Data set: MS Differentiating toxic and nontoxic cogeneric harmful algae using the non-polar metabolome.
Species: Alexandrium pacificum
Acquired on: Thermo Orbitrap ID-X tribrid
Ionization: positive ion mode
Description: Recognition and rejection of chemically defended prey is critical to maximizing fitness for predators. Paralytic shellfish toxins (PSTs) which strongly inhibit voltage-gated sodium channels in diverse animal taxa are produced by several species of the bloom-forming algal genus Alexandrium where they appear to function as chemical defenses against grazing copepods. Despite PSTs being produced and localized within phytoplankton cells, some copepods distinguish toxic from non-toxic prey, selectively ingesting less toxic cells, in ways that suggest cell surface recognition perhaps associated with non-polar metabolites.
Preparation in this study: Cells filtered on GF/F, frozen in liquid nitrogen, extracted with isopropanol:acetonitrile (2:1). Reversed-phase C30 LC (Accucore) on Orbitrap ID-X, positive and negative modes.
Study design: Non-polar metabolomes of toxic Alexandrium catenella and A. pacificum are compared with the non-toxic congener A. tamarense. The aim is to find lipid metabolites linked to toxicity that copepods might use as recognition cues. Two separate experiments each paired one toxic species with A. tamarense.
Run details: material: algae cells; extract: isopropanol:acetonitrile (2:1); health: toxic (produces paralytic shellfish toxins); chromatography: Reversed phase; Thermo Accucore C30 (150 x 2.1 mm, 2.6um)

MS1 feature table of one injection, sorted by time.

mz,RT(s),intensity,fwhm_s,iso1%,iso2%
665.439,163,8.7e5,6,52,-
783.575,163,6.5e5,3,43,-
770.557,163,6.4e5,3,-,-
695.428,163,6.3e5,7,-,-
625.446,163,5.6e5,6,-,-
472.436,163,5.5e5,3,-,-
416.373,163,2.7e6,4,25,-
393.298,163,2.7e6,8,22,-
436.342,163,2.2e6,4,-,-
832.573,163,2.1e6,3,68,23
478.389,163,1.9e6,3,31,-
492.405,163,1.0e6,3,34,-
1124.824,163,7.1e5,3,48,-
480.426,163,5.4e5,2,-,-
571.429,163,5.2e5,3,69,-
1080.798,164,6.6e5,3,49,-
540.499,164,5.4e5,9,-,-
715.455,164,2.3e6,5,39,15
746.596,164,2.2e6,3,-,-
769.574,164,1.5e6,2,-,-
741.640,164,1.4e6,3,-,-
697.444,164,1.3e6,9,41,-
388.342,164,1.2e6,10,30,-
647.428,164,1.1e6,4,37,-
642.473,164,1.0e6,7,38,-
610.489,164,7.0e5,2,-,-
606.509,164,7.0e5,3,50,-
659.450,164,6.5e5,7,-,-
661.465,164,5.9e5,4,42,-
714.443,164,5.5e5,4,-,-
381.298,165,3.5e6,2,25,-
708.416,165,3.4e6,3,47,-
621.311,165,3.1e6,3,31,-
722.431,165,2.4e6,3,44,15
643.293,165,2.4e6,3,42,-
647.450,165,1.9e6,6,44,43
666.369,165,1.7e6,3,41,-
955.539,165,1.5e6,2,70,-
739.606,165,1.4e6,2,42,-
764.606,165,1.3e6,3,-,-
759.651,165,1.3e6,3,-,-
402.339,165,1.2e6,3,-,-
359.316,165,9.3e5,3,26,-
777.456,165,7.5e5,3,-,-
617.514,165,5.7e5,4,42,-
686.499,165,5.5e5,8,51,-
1036.772,165,5.3e5,4,86,-
772.500,166,3.4e6,4,48,-
701.439,166,6.9e5,3,48,-
259.190,166,6.2e5,11,-,-
1150.794,166,1.2e6,3,63,25
694.466,166,1.0e6,4,39,33
699.460,166,1.0e6,4,47,-
760.500,166,9.7e5,3,-,-
680.531,166,9.1e5,6,49,-
644.489,166,8.0e5,10,-,-
673.502,166,5.5e5,4,30,-
696.484,167,1.5e6,4,53,-
331.227,167,1.5e6,3,24,-
992.746,167,6.3e5,4,97,-
633.509,167,6.2e5,4,-,-
648.484,167,5.4e5,5,55,-
758.557,167,5.3e5,4,64,-
812.531,167,4.5e6,4,59,-
605.420,167,2.9e6,3,35,-
1555.921,167,2.3e6,3,79,50
1741.050,167,1.5e6,2,104,46
854.577,167,1.2e6,4,62,-
810.496,167,9.1e5,4,68,-
738.531,167,7.4e5,8,-,-
659.467,167,6.7e5,5,40,-
767.473,167,6.1e5,4,66,-
868.593,167,5.9e5,4,61,-
173.449,167,5.6e5,3,-,-
899.584,167,5.4e5,5,-,-
694.504,168,3.2e6,8,47,-
692.488,168,2.9e6,8,50,10
642.494,168,2.7e6,4,39,11
794.556,168,8.5e5,3,59,-
472.436,168,5.3e5,5,-,-
728.567,168,1.8e6,5,53,12
979.539,168,1.3e6,6,58,-
662.499,168,1.2e6,5,34,-
670.526,168,1.2e6,3,40,-
948.719,168,9.1e5,3,49,-
610.468,168,8.5e5,6,37,-
972.714,168,6.0e5,3,49,-
596.452,168,5.2e5,6,39,-
594.392,168,5.1e5,2,54,-
666.531,169,9.0e5,4,-,-
680.510,169,8.8e5,4,54,-
675.462,169,7.8e5,6,40,-
708.541,169,7.2e5,4,31,-
904.693,169,1.2e6,3,54,-
806.557,169,1.1e6,5,66,20
722.536,169,8.4e5,5,53,-
622.504,169,8.3e5,3,47,-
848.616,169,6.6e5,3,-,-
869.648,169,6.6e5,2,68,-
417.377,169,5.9e5,2,-,-
864.575,169,5.2e5,12,62,-
367.336,170,2.2e6,3,36,-
636.505,170,8.1e5,3,-,-
734.557,170,5.5e5,3,49,-
764.546,170,7.8e5,3,56,-
946.641,170,7.4e5,4,53,-
741.470,170,5.7e5,8,-,-
774.516,171,3.4e6,3,47,9
700.536,171,1.4e6,3,46,-
860.667,171,9.9e5,3,48,-
884.667,171,9.1e5,3,49,-
706.526,171,8.2e5,6,54,-
909.679,171,7.3e5,7,61,-
779.471,171,7.0e5,3,-,-
736.515,172,3.7e6,6,-,-
868.651,172,2.7e6,4,59,-
623.536,172,2.5e6,3,39,-
1004.630,172,1.9e6,4,55,16
848.625,172,1.8e6,6,42,-
338.342,172,1.3e6,5,26,-
904.724,172,1.1e6,3,59,-
867.675,172,9.0e5,4,-,-
588.484,172,5.3e5,4,-,-
813.526,172,1.7e6,4,52,-
1750.036,172,1.1e6,4,98,53
463.378,172,9.7e5,4,32,-
856.594,172,9.2e5,4,53,-
173.448,172,7.8e5,6,-,-
1060.693,172,7.0e5,3,63,-
807.445,172,6.1e5,2,42,-
870.609,172,5.5e5,5,-,-
1559.952,173,3.8e6,3,104,65
607.436,173,3.2e6,3,39,-
574.468,173,9.8e5,4,-,-
688.536,173,8.9e5,3,65,-
635.467,173,8.7e5,4,42,-
769.489,173,8.1e5,3,50,-
340.357,173,6.1e5,5,-,-
812.512,173,5.4e5,6,49,-
744.541,173,2.9e6,3,47,9
333.242,173,1.8e6,4,19,-
737.518,173,1.6e6,6,-,-
866.672,173,1.5e6,4,-,-
742.477,173,1.4e6,4,42,-
718.526,173,9.9e5,4,44,-
816.641,173,9.1e5,3,51,-
582.473,173,8.6e5,3,-,-
984.563,173,6.4e5,5,-,-
638.499,173,5.9e5,5,41,-
1002.596,173,5.9e5,5,48,-
988.599,174,2.1e6,4,58,28
850.560,174,1.8e6,6,63,28
840.641,174,1.5e6,3,38,-
530.442,174,1.4e6,5,29,-
930.540,174,7.8e5,4,58,-
537.415,174,5.4e5,4,31,-
437.483,174,4.5e6,3,26,-
720.520,174,2.7e6,5,53,11
784.573,174,1.6e6,5,39,-
772.615,174,1.3e6,3,37,-
826.619,174,1.2e6,3,67,-
852.620,174,1.0e6,3,55,-
717.470,174,9.3e5,6,46,-
761.497,174,7.0e5,4,57,-
661.483,174,6.7e5,4,-,-
902.614,174,5.5e5,11,-,-
903.618,174,5.3e5,6,-,-
696.520,175,3.1e6,4,45,12
612.483,175,2.0e6,4,36,12
636.483,175,8.5e5,3,38,-
640.515,175,8.1e5,6,41,-
975.667,175,7.2e5,3,-,-
1000.599,175,6.9e5,4,68,-
725.475,175,6.4e5,7,-,-
364.357,175,6.3e5,2,-,-
718.504,175,1.3e6,4,57,-
780.493,175,9.9e5,4,39,-
740.546,175,9.5e5,4,49,-
869.574,175,6.3e5,6,50,-
617.439,175,6.2e5,4,40,-
748.551,175,5.9e5,6,62,-
723.460,175,5.5e5,4,54,-
701.476,176,1.2e6,4,51,-
724.551,176,1.0e6,4,39,-
436.342,176,9.8e5,7,29,-
772.573,176,8.9e5,3,47,-
958.698,177,1.7e6,6,63,20
728.589,177,8.7e5,3,44,-
699.460,177,1.1e6,6,56,-
759.661,177,1.0e6,6,60,-
596.489,177,5.9e5,6,39,-
764.583,177,5.6e5,5,-,-
796.615,178,3.0e6,3,42,10
620.489,178,5.8e5,8,-,-
846.609,178,2.4e6,4,65,-
391.366,178,1.4e6,3,23,-
871.620,178,1.3e6,3,71,23
722.536,178,1.1e6,7,48,-
413.421,178,7.2e5,3,33,-
414.442,178,7.0e5,5,28,-
442.473,178,6.6e5,4,36,-
601.444,178,6.5e5,4,46,-
624.520,178,5.6e5,6,-,-
793.486,179,2.3e6,3,43,17
767.486,179,1.8e6,4,51,-
684.562,179,9.8e5,3,38,-
561.451,179,5.5e5,7,-,-
790.562,180,1.9e6,6,50,18
770.557,180,3.3e6,4,65,13
1607.028,180,2.0e6,3,108,73
633.452,180,1.2e6,3,46,-
706.719,180,1.1e6,5,48,-
1611.983,180,9.1e5,3,114,66
577.446,180,8.7e5,4,-,-
677.478,180,8.4e5,5,42,-
640.536,180,7.4e5,3,46,-
711.499,180,7.3e5,3,-,-
721.523,180,6.7e5,8,-,-
838.527,180,6.5e5,4,52,-
664.515,180,6.0e5,8,42,-
670.525,180,5.6e5,4,43,-
1163.881,180,5.3e5,2,72,-
331.227,180,5.1e5,3,-,-
801.553,181,4.1e6,3,41,11
774.567,181,1.6e6,5,67,21
1007.570,181,8.7e5,6,82,-
771.588,181,8.2e5,4,43,-
654.494,181,7.5e5,3,-,-
622.504,181,6.5e5,6,41,-
829.584,181,5.8e5,3,-,-
882.609,181,5.5e5,3,52,85
752.589,182,3.2e6,4,48,12
662.499,182,3.0e6,10,51,15
621.472,182,1.5e6,6,41,-
690.531,182,1.1e6,10,-,-
770.614,182,1.0e6,3,60,-
1007.860,182,6.3e5,4,85,-
173.448,182,6.1e5,4,-,-
824.531,182,9.1e5,3,50,-
691.534,182,8.4e5,3,-,-
736.573,182,7.7e5,4,51,-
710.499,182,5.2e5,4,-,-
828.599,183,1.1e6,3,48,-
727.493,183,7.8e5,5,40,-
508.556,183,7.0e5,3,-,-
899.584,183,6.2e5,7,60,-
596.510,183,5.5e5,3,59,-
744.520,183,2.9e6,4,50,-
772.551,183,1.7e6,3,40,10
756.493,183,7.4e5,4,49,-
1525.096,183,6.9e5,3,91,55
978.615,184,3.2e6,4,62,18
802.583,184,2.3e6,6,56,14
639.483,184,1.3e6,5,52,-
589.446,184,1.1e6,6,38,-
367.336,184,8.6e5,4,35,-
814.598,184,6.1e5,4,51,-
712.572,184,6.0e5,5,36,-
749.475,184,1.0e6,4,47,-
683.520,184,7.1e5,3,-,-
983.571,184,6.6e5,3,53,-
909.679,185,8.2e5,4,76,-
758.557,185,1.7e6,4,43,19
651.460,185,1.7e6,5,41,-
868.570,185,1.4e6,3,39,-
793.486,185,1.2e6,4,49,-
687.481,185,1.1e6,3,-,-
742.583,185,9.8e5,4,48,-
675.676,185,9.0e5,4,54,-
766.619,185,8.8e5,4,38,-
674.536,185,8.8e5,12,45,-
737.472,185,8.1e5,4,68,48
660.505,185,6.9e5,4,44,-
724.534,186,3.2e6,3,41,-
708.562,186,2.7e6,3,39,28
682.525,186,2.1e6,6,49,-
338.342,186,1.7e6,8,19,-
751.491,186,1.7e6,11,60,-
667.455,186,1.3e6,5,42,-
784.510,186,1.3e6,8,51,-
752.604,186,1.1e6,4,53,-
1066.652,186,9.5e5,4,79,-
822.609,186,7.8e5,4,63,-
636.483,186,7.2e5,7,-,-
419.316,186,6.9e5,13,-,-
768.599,186,5.8e5,3,71,-
882.667,186,5.4e5,7,59,-
649.444,186,1.0e6,4,43,-
713.518,186,9.8e5,4,-,-
764.546,186,7.4e5,4,55,-
614.499,186,5.4e5,3,27,-
646.504,187,2.0e6,9,44,13
644.489,187,1.3e6,4,-,-
627.462,187,1.2e6,4,45,-
835.476,187,6.7e5,3,-,-
698.536,187,5.1e5,5,62,-
842.578,188,4.3e6,4,61,20
1611.059,188,2.9e6,3,84,50
670.468,188,2.5e6,4,46,-
622.423,188,2.4e6,3,36,21
1616.014,188,1.9e6,2,90,65
1439.022,188,1.3e6,3,119,65
635.467,188,1.1e6,4,46,-
840.543,188,9.3e5,4,60,-
692.489,188,8.8e5,5,53,-
597.439,188,8.7e5,3,-,-
173.448,188,8.3e5,14,-,-
672.520,188,7.9e5,8,46,-
860.625,188,7.0e5,7,53,-
285.242,188,6.1e5,6,-,-
884.625,188,5.8e5,4,50,-
774.610,188,5.7e5,3,-,-
333.242,188,5.2e5,3,-,-
740.546,188,1.3e6,4,40,-
620.489,188,1.1e6,7,39,-
808.573,188,8.7e5,3,44,-
698.499,188,8.2e5,4,-,-
741.549,188,6.5e5,4,-,-
760.573,188,5.9e5,4,63,-
754.562,188,5.6e5,4,66,-
563.467,188,5.3e5,6,-,-
826.546,189,1.5e6,4,54,13
841.579,189,8.7e5,8,-,-
610.447,189,3.4e6,4,41,11
696.520,189,1.4e6,7,-,-
587.409,189,1.2e6,2,61,-
760.513,189,1.1e6,3,32,-
642.473,189,9.7e5,10,34,-
686.557,190,3.5e6,4,50,10
876.656,190,2.1e6,6,59,17
832.593,190,1.4e6,6,70,22
1028.631,190,6.4e5,3,55,-
931.649,190,6.2e5,5,33,-
818.614,190,5.3e5,4,52,-
798.588,190,5.1e5,7,53,-
722.557,190,4.6e6,3,36,9
605.420,190,2.5e6,3,42,-
331.227,190,1.5e6,3,18,-
787.464,190,1.3e6,4,54,-
714.531,190,1.1e6,5,44,-
730.583,190,1.1e6,3,62,-
616.515,190,1.1e6,4,39,-
649.458,190,9.7e5,4,53,-
843.502,190,9.2e5,4,64,-
383.400,190,6.9e5,3,-,-
785.507,190,6.8e5,3,-,-
436.342,190,6.7e5,5,37,-
928.599,190,5.4e5,4,-,-
870.588,191,1.5e6,6,73,-
598.447,191,1.2e6,4,32,-
906.538,191,1.0e6,4,62,-
1231.815,191,8.8e5,3,71,30
1386.921,191,5.5e5,3,90,-
810.540,191,5.4e5,4,36,-
888.635,191,4.1e6,3,61,19
664.536,191,2.4e6,3,36,32
812.604,191,1.1e6,7,65,-
797.556,191,9.5e5,3,36,61
478.389,191,7.9e5,7,-,-
845.633,191,5.2e5,7,34,-
818.578,192,1.4e6,3,54,-
638.499,192,1.2e6,4,44,-
624.483,192,1.1e6,6,-,-
611.467,192,8.5e5,9,46,-
930.645,192,7.9e5,7,-,-
622.504,192,7.5e5,4,-,-
652.515,192,6.8e5,4,-,-
954.615,192,6.7e5,4,-,-
976.664,192,6.6e5,4,57,27
643.454,192,5.2e5,6,-,-
814.583,193,1.6e6,4,53,-
694.562,193,6.8e5,5,56,-
1116.668,193,6.8e5,3,51,-
738.515,193,6.5e5,3,60,-
708.577,193,5.7e5,4,46,-
728.567,194,2.1e6,4,45,-
1021.592,194,1.5e6,4,67,24
1744.200,195,3.1e6,2,103,64
838.619,195,7.7e5,4,38,-
962.573,195,6.9e5,3,39,-
733.573,195,6.3e5,4,-,-
865.321,195,5.3e5,3,-,-
856.558,195,1.0e6,3,53,-
904.599,195,9.3e5,4,51,-
788.604,196,2.0e6,3,48,-
810.528,196,1.3e6,4,-,-
784.557,196,8.6e5,6,-,-
858.540,196,1.1e6,4,44,-
297.279,196,7.9e5,3,-,-
770.557,196,6.0e5,9,-,-
1644.168,197,9.3e5,3,141,91
1525.037,197,6.8e5,2,105,-
368.389,197,4.3e6,4,21,-
674.520,197,2.5e6,4,51,-
1544.137,197,1.6e6,3,103,67
811.532,197,7.9e5,4,-,-
1425.006,198,2.8e6,3,112,69
612.462,198,2.8e6,4,40,-
465.514,198,1.7e6,7,-,-
746.557,198,1.6e6,3,39,-
